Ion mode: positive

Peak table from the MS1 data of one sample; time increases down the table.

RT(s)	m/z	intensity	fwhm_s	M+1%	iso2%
783	184.982	5.1e1	4	-	-
783	101.069	1.5e1	8	-	-
783	146.982	9.1e0	4	-	-
783	149.018	7.1e0	3	-	-
783	111.980	8.3e0	4	-	-
784	340.348	1.2e1	6	-	-
784	509.278	7.1e0	3	-	-
784	140.994	4.0e1	7	-	-
784	223.988	2.7e1	18	-	-
785	286.910	7.7e0	6	-	-
786	156.989	1.3e1	9	-	-
787	158.006	9.1e0	4	-	-
788	100.010	2.1e1	9	-	-
789	101.508	1.4e1	9	-	-
789	154.967	2.2e1	5	-	-
789	258.887	1.1e1	4	-	-
790	147.953	8.1e0	5	-	-
791	241.884	3.9e1	14	-	-
791	158.964	3.6e1	6	-	-
791	178.989	1.1e1	6	-	-
791	285.914	6.1e0	4	-	-
791	243.887	3.3e1	5	-	-
792	243.883	3.7e1	5	-	-
793	182.971	4.2e1	5	-	-
794	109.517	9.1e0	3	-	-
794	101.070	1.5e1	4	-	-
794	213.880	6.5e0	4	-	-
795	108.958	8.1e0	6	-	-
795	154.960	1.5e1	6	-	-
796	137.966	1.6e1	3	-	-
797	113.968	3.5e1	4	-	-
797	102.089	1.2e1	3	-	-
797	114.015	1.3e1	22	-	-
797	417.244	1.2e1	3	-	-
797	110.518	9.1e0	5	-	-
797	187.982	6.1e0	6	-	-
798	158.960	2.5e1	4	-	-
798	101.073	1.4e1	5	-	-
798	101.510	1.3e1	3	-	-
798	340.344	1.1e1	3	-	-
799	126.966	6.4e0	5	-	-
799	155.975	1.3e1	3	-	-
799	254.911	6.1e0	7	-	-
800	182.967	4.3e1	5	-	-
800	113.963	3.2e1	8	-	-
800	223.990	2.9e1	5	-	-
800	245.879	1.8e1	8	-	-
800	178.995	9.7e0	3	-	-
800	282.907	9.1e0	6	-	-
801	186.979	4.1e1	7	-	-
801	101.009	1.1e1	5	-	-
801	142.993	2.1e1	7	-	-
801	239.889	7.1e0	7	-	-
802	158.967	2.9e1	3	-	-
802	340.351	9.2e0	4	-	-
802	272.885	7.9e0	5	-	-
802	110.018	4.3e1	47	-	-
802	417.232	1.2e1	4	-	-
802	130.966	8.1e0	3	-	-
803	128.950	1.3e1	7	-	-
803	112.960	6.4e0	2	-	-
803	243.885	4.5e1	9	-	-
803	101.504	1.4e1	8	-	-
804	223.985	3.1e1	6	-	-
804	291.895	8.1e0	5	-	-
804	101.508	1.8e1	6	-	-
804	438.382	7.1e0	7	-	-
805	153.960	9.1e0	4	-	-
805	186.971	4.2e1	4	-	-
805	313.902	1.5e1	4	-	-
806	200.999	8.1e0	4	-	-
806	113.966	3.3e1	12	-	-
806	182.188	7.1e0	6	-	-
807	182.966	3.7e1	5	-	-
807	141.981	3.9e1	6	-	-
808	130.975	6.1e0	3	-	-
808	337.274	2.0e1	4	-	-
808	244.891	1.2e1	5	-	-
808	125.968	1.1e1	4	-	-
808	101.007	9.1e0	7	-	-
809	165.988	2.0e1	6	-	-
809	100.011	1.9e1	4	-	-
810	145.955	2.9e1	3	-	-
810	140.996	4.3e1	4	-	-
810	101.010	1.3e1	4	-	-
811	144.986	1.9e1	7	-	-
812	182.965	4.6e1	7	-	-
812	186.980	3.0e1	4	-	-
812	145.959	2.1e1	4	-	-
812	125.969	1.8e1	3	-	-
813	247.884	7.1e0	3	-	-
813	163.992	7.1e0	4	-	-
814	140.993	4.6e1	11	-	-
814	101.072	1.8e1	8	-	-
814	138.971	1.2e1	5	-	-
814	115.963	3.5e1	11	-	-
814	154.961	1.4e1	5	-	-
815	115.967	3.0e1	12	-	-
815	337.273	2.3e1	6	-	-
815	258.901	8.1e0	4	-	-
815	746.547	7.8e0	9	-	-
816	473.267	1.1e1	3	-	-
816	509.275	8.1e0	7	-	-
816	124.959	7.4e0	5	-	-
816	435.254	7.1e0	5	-	-
816	241.885	3.2e1	6	-	-
816	537.186	2.8e1	2	35	-
816	484.259	1.2e1	3	-	-
816	159.967	1.0e1	6	-	-
816	102.089	7.2e0	6	-	-
817	186.967	3.5e1	4	-	-
817	639.118	1.6e1	5	-	-
817	536.187	1.6e1	6	-	-
817	128.951	1.4e1	9	-	-
817	153.964	1.2e1	4	-	-
817	491.285	1.1e1	4	-	-
818	183.961	8.3e0	5	-	-
818	290.609	3.5e1	7	-	-
818	223.986	2.7e1	6	-	-
819	145.953	2.4e1	4	-	-
819	965.535	1.6e1	4	-	-
820	302.980	4.3e1	9	-	-
820	244.888	9.1e0	7	-	-
821	270.097	3.2e1	3	-	-
821	113.964	2.9e1	10	-	-
821	114.018	1.1e1	5	-	-
822	145.948	1.9e1	8	-	-
822	144.980	1.6e1	4	-	-
822	337.272	1.3e1	3	-	-
822	137.965	1.3e1	5	-	-
822	580.216	1.2e1	5	-	-
823	186.976	4.3e1	10	-	-
823	100.962	9.9e0	4	-	-
823	422.371	9.1e0	6	-	-
823	313.913	8.1e0	5	-	-
823	196.001	7.1e0	2	-	-
823	167.988	6.6e0	5	-	-
824	114.013	1.2e1	3	-	-
824	541.169	1.0e1	3	-	-
825	182.966	4.6e1	11	-	-
825	165.989	2.2e1	14	-	-
825	639.145	6.1e0	4	-	-
827	142.992	1.7e1	3	-	-
827	128.953	1.5e1	3	-	-
827	505.241	1.4e1	3	-	-
827	284.911	3.2e1	7	-	-
827	125.967	1.3e1	8	-	-
828	113.962	2.9e1	9	-	-
828	399.297	1.9e1	4	-	-
828	130.970	7.1e0	4	-	-
828	791.564	6.7e0	5	-	-
828	243.881	4.9e1	6	-	-
828	306.895	7.1e0	4	-	-
828	246.878	6.1e0	4	-	-
829	256.907	1.4e1	3	-	-
829	117.965	1.5e1	7	-	-
829	114.015	1.0e1	4	-	-
830	101.505	1.3e1	9	-	-
830	512.417	8.1e0	2	-	-
831	658.490	1.2e1	11	-	-
831	702.526	9.1e0	8	-	-
831	505.257	6.1e0	3	-	-
831	408.362	2.0e1	4	-	-
831	751.511	7.3e0	3	-	-
832	443.324	1.7e1	3	-	-
832	144.985	1.7e1	4	-	-
832	790.582	1.2e1	6	-	-
832	223.988	3.1e1	8	-	-
832	101.012	1.4e1	6	-	-
832	429.306	1.2e1	3	-	-
832	385.288	1.0e1	4	-	-
833	111.981	1.0e1	4	-	-
834	795.525	1.0e1	3	-	-
834	101.967	8.1e0	7	-	-
834	185.983	9.1e0	5	-	-
834	167.987	8.1e0	4	-	-
834	282.912	8.1e0	6	-	-
834	566.560	8.1e0	7	-	-
834	258.903	8.0e0	5	-	-
835	154.968	2.0e1	8	-	-
835	438.398	9.1e0	4	-	-
835	130.962	6.1e0	4	-	-
836	528.394	7.1e0	6	-	-
836	128.953	1.3e1	8	-	-
836	482.405	9.0e0	5	-	-
837	614.500	1.0e1	6	-	-
837	337.267	1.0e1	5	-	-
838	115.964	3.9e1	8	-	-
838	142.987	2.0e1	5	-	-
838	112.968	7.7e0	4	-	-
838	101.504	1.0e1	4	-	-
840	101.072	2.3e1	19	-	-
840	378.358	8.1e0	3	-	-
840	531.374	7.6e0	4	-	-
840	140.993	5.1e1	12	-	-
840	186.978	3.8e1	12	-	-
840	153.955	8.1e0	4	-	-
841	156.991	1.5e1	3	-	-
841	146.982	9.9e0	6	-	-
841	125.974	7.9e0	4	-	-
841	100.960	7.1e0	3	-	-
841	137.961	1.4e1	2	-	-
841	282.916	9.1e0	7	-	-
841	590.548	7.1e0	4	-	-
842	142.994	2.0e1	6	-	-
842	113.519	8.1e0	9	-	-
842	391.817	7.1e0	6	-	-
842	140.944	6.5e0	3	-	-
842	101.008	1.5e1	25	-	-
843	138.975	1.6e1	3	-	-
843	167.983	7.1e0	6	-	-
843	145.958	3.1e1	6	-	-
844	140.997	3.9e1	5	-	-
844	790.589	1.7e1	4	-	-
844	125.970	1.2e1	6	-	-
844	154.960	8.1e0	4	-	-
844	100.011	2.9e1	42	-	-
844	408.365	9.1e0	5	-	-
844	178.985	7.1e0	9	-	-
845	284.905	2.6e1	8	-	-
845	592.578	7.1e0	3	-	-
845	241.883	3.7e1	40	-	-
845	178.985	7.1e0	9	-	-
846	182.195	8.1e0	5	-	-
846	145.953	3.2e1	5	-	-
846	165.988	2.7e1	14	-	-
846	100.960	1.0e1	3	-	-
846	195.991	7.6e0	6	-	-
847	142.991	2.0e1	2	-	-
847	526.424	1.2e1	4	-	-
847	112.966	1.0e1	5	-	-
847	394.334	6.1e0	6	-	-
847	155.002	8.6e0	4	-	-
848	223.991	2.5e1	9	-	-
848	128.953	1.6e1	3	-	-
848	450.388	9.1e0	4	-	-
848	453.418	8.8e0	3	-	-
848	101.506	2.3e1	3	-	-
848	490.449	8.1e0	5	-	-
848	747.548	8.1e0	5	-	-
849	279.233	4.3e1	2	-	-
849	183.966	7.2e0	4	-	-
849	663.455	7.1e0	4	-	-
850	616.582	8.4e0	4	-	-
850	584.462	8.1e0	6	-	-
851	186.982	3.5e1	6	-	-
851	101.965	9.1e0	15	-	-
851	153.955	6.3e0	5	-	-
852	114.014	1.5e1	5	-	-
852	156.993	1.2e1	7	-	-
852	182.190	1.1e1	5	-	-
852	338.352	8.1e0	5	-	-
852	137.967	8.1e0	4	-	-
852	715.182	7.1e0	8	-	-
852	100.958	1.0e1	5	-	-
853	101.510	1.3e1	4	-	-
853	614.512	1.2e1	4	-	-
853	128.949	8.1e0	5	-	-
853	115.965	3.6e1	23	-	-
853	284.908	2.4e1	5	-	-
853	117.961	1.4e1	4	-	-
854	125.965	1.1e1	3	-	-
854	618.589	6.4e0	5	-	-
855	101.505	1.9e1	6	-	-
855	223.985	2.9e1	5	-	-
855	183.969	1.3e1	6	-	-
855	467.434	6.4e0	5	-	-
855	550.536	6.1e0	4	-	-
857	466.436	1.8e1	5	-	-
857	146.981	1.0e1	4	-	-
858	101.510	1.5e1	5	-	-
858	114.016	1.2e1	4	-	-
858	161.974	8.1e0	4	-	-
858	621.626	8.1e0	6	-	-
859	223.992	3.9e1	4	-	-
859	186.978	3.9e1	12	-	-
859	215.894	1.0e1	6	-	-
859	110.521	6.3e0	6	-	-
859	245.881	2.8e1	9	-	-
859	438.386	1.0e1	4	-	-
859	185.992	7.1e0	6	-	-
860	536.517	1.1e1	8	-	-
861	102.125	8.1e0	6	-	-
861	676.692	7.2e0	3	-	-
861	117.956	1.4e1	4	-	-
861	480.455	1.2e1	6	-	-
862	258.914	1.4e1	6	-	-
862	538.540	1.2e1	3	-	-
862	138.975	1.1e1	4	-	-
862	620.599	8.1e0	4	-	-
862	146.984	6.1e0	3	-	-
862	487.345	1.1e1	8	-	-
862	128.949	1.0e1	7	-	-
863	158.969	1.8e1	4	-	-
863	664.663	7.1e0	4	-	-
863	144.978	1.6e1	7	-	-
863	102.093	9.1e0	4	-	-
863	160.977	7.1e0	5	-	-
864	145.956	3.4e1	13	-	-
864	223.990	3.4e1	6	-	-
864	156.983	1.3e1	5	-	-
864	520.481	1.2e1	5	-	-
864	578.564	1.1e1	3	-	-
864	576.554	1.0e1	6	-	-
864	751.511	8.4e0	4	-	-
864	707.497	8.1e0	4	-	-
865	186.976	3.3e1	4	-	-
865	313.903	1.1e1	5	-	-
865	142.989	2.6e1	3	-	-
865	746.545	1.0e1	5	-	-
865	467.430	8.1e0	5	-	-
866	158.960	1.2e1	4	-	-
866	130.966	6.1e0	4	-	-
866	284.910	4.1e1	8	-	-
866	141.953	2.7e1	8	-	-
866	101.506	1.3e1	9	-	-
866	536.507	1.2e1	3	-	-
866	429.335	7.1e0	5	-	-
867	378.347	1.1e1	8	-	-
867	140.997	4.7e1	4	-	-
868	186.981	3.7e1	13	-	-
868	574.531	1.1e1	5	-	-
868	658.486	8.1e0	5	-	-
868	568.575	1.3e1	6	-	-
868	562.532	1.2e1	5	-	-
869	592.570	1.2e1	4	-	-
869	570.486	1.1e1	4	-	-
869	504.453	8.1e0	4	-	-
869	101.010	1.4e1	6	-	-
869	520.481	1.4e1	6	-	-
869	480.451	1.4e1	6	-	-
869	456.450	7.1e0	3	-	-
870	245.878	2.5e1	5	-	-
870	452.399	1.4e1	5	-	-
870	601.546	9.0e0	4	-	-
870	113.519	6.1e0	10	-	-
871	602.568	9.0e0	5	-	-
871	583.612	8.1e0	5	-	-
871	568.579	1.8e1	3	-	-
872	100.961	1.2e1	4	-	-
872	512.506	8.1e0	5	-	-
872	178.987	9.1e0	4	-	-
872	702.544	8.2e0	5	-	-
872	609.585	8.1e0	4	-	-
873	223.992	3.3e1	3	-	-
873	101.507	1.9e1	5	-	-
873	138.977	1.6e1	4	-	-
873	117.963	1.5e1	8	-	-
873	590.546	1.3e1	4	-	-
873	552.541	1.2e1	2	-	-
873	161.967	9.1e0	3	-	-
873	516.456	8.1e0	4	-	-
873	593.587	8.1e0	5	-	-
873	619.435	7.1e0	4	-	-
874	144.981	1.7e1	6	-	-
874	522.498	1.2e1	4	-	-
874	167.984	1.2e1	3	-	-
874	521.502	9.1e0	6	-	-
874	546.495	9.1e0	5	-	-
874	616.586	8.4e0	5	-	-
874	559.493	7.1e0	5	-	-
874	284.913	3.3e1	9	-	-
874	482.461	1.9e1	4	-	-
874	484.484	1.0e1	5	-	-
874	124.964	9.1e0	3	-	-
874	483.275	8.1e0	3	-	-
875	112.517	4.0e1	98	-	-
875	480.458	1.3e1	3	-	-
875	506.472	1.2e1	3	-	-
875	413.301	7.1e0	2	-	-
875	141.983	4.6e1	6	-	-
875	244.882	1.6e1	9	-	-
875	526.527	1.3e1	6	-	-
875	636.626	1.0e1	5	-	-
876	145.951	2.9e1	5	-	-
876	620.617	1.1e1	9	-	-
877	145.957	2.9e1	9	-	-
877	466.429	1.6e1	7	-	-
877	590.561	1.5e1	4	-	-
877	154.964	7.1e0	6	-	-
877	453.787	1.6e1	6	-	-
877	102.090	8.1e0	6	-	-
878	142.989	2.1e1	6	-	-
878	101.006	1.3e1	5	-	-
878	188.979	8.1e0	6	-	-
878	241.884	2.8e1	5	-	-
878	466.258	2.7e1	5	-	-
878	538.526	1.7e1	2	-	-
878	596.622	1.2e1	5	-	-
879	492.459	1.8e1	5	-	-
879	608.606	1.5e1	4	-	-
879	443.328	1.4e1	6	-	-
879	664.658	1.0e1	6	-	-
879	524.510	1.7e1	4	-	-
879	102.090	8.1e0	6	-	-
880	115.967	3.0e1	4	-	-
880	496.482	1.7e1	9	-	-
880	494.478	1.7e1	4	-	-
880	140.996	4.5e1	5	-	-
880	602.555	1.1e1	8	-	-
